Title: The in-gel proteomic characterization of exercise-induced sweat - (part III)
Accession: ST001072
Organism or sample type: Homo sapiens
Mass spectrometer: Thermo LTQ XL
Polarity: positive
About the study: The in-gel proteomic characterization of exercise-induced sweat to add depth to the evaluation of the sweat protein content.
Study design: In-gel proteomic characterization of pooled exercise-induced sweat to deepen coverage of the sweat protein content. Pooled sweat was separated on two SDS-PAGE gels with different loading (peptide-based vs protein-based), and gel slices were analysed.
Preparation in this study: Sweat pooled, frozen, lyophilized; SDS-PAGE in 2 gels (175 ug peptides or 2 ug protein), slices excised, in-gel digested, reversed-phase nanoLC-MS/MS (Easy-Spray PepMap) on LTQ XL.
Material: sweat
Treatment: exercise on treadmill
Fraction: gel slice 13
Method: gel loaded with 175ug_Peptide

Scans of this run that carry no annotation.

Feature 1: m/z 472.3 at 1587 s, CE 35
175.1 18
212.2 18
254.2 13
255.1 100
272.2 45
426.2 32
427.1 21
442.3 16
454.1 45
455.4 23

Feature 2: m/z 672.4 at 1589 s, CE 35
255.2 31
272.3 14
558.0 8
574.2 9
628.4 100
636.1 9
637.3 9
652.0 9
654.3 53
655.4 22

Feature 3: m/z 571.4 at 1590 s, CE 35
255.1 47
272.3 15
368.2 11
458.1 11
535.0 17
536.0 11
541.4 11
550.9 12
553.3 100
554.4 26

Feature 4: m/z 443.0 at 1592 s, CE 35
200.0 36
232.0 10
265.0 32
266.0 100
323.1 16
336.0 14
409.9 10
424.1 10
425.1 17
426.0 49

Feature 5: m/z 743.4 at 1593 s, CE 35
255.1 28
272.2 14
320.3 17
337.0 21
436.2 16
454.2 12
699.5 56
724.8 18
725.5 100
726.5 19

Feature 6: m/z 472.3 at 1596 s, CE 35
175.1 21
212.1 15
255.1 100
272.2 44
426.2 41
427.1 27
436.1 11
442.3 23
454.2 40
455.1 24

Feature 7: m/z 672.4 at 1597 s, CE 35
254.6 9
255.3 21
272.2 14
557.9 14
574.2 9
628.4 100
652.0 14
653.8 24
654.5 43
655.4 18

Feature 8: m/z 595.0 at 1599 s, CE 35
266.0 51
352.1 34
418.1 100
472.0 16
475.1 50
481.1 16
513.2 20
576.4 24
577.2 47
578.2 32

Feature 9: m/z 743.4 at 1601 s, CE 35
255.1 20
272.2 11
320.0 14
337.1 13
436.1 14
628.8 11
699.5 48
707.3 12
725.4 100
726.4 12

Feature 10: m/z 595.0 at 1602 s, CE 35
266.1 62
352.1 37
386.0 17
418.0 100
472.0 17
475.0 51
481.0 17
576.5 23
577.2 40
578.0 33

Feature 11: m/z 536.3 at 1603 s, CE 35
249.2 10
260.1 100
277.0 52
345.2 10
390.0 57
500.1 8
504.0 10
516.1 7
517.9 27
518.7 10

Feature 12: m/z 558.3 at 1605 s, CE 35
384.2 26
412.2 22
430.3 44
513.3 51
514.4 12
522.0 7
539.5 10
540.3 11
541.3 100
542.3 6
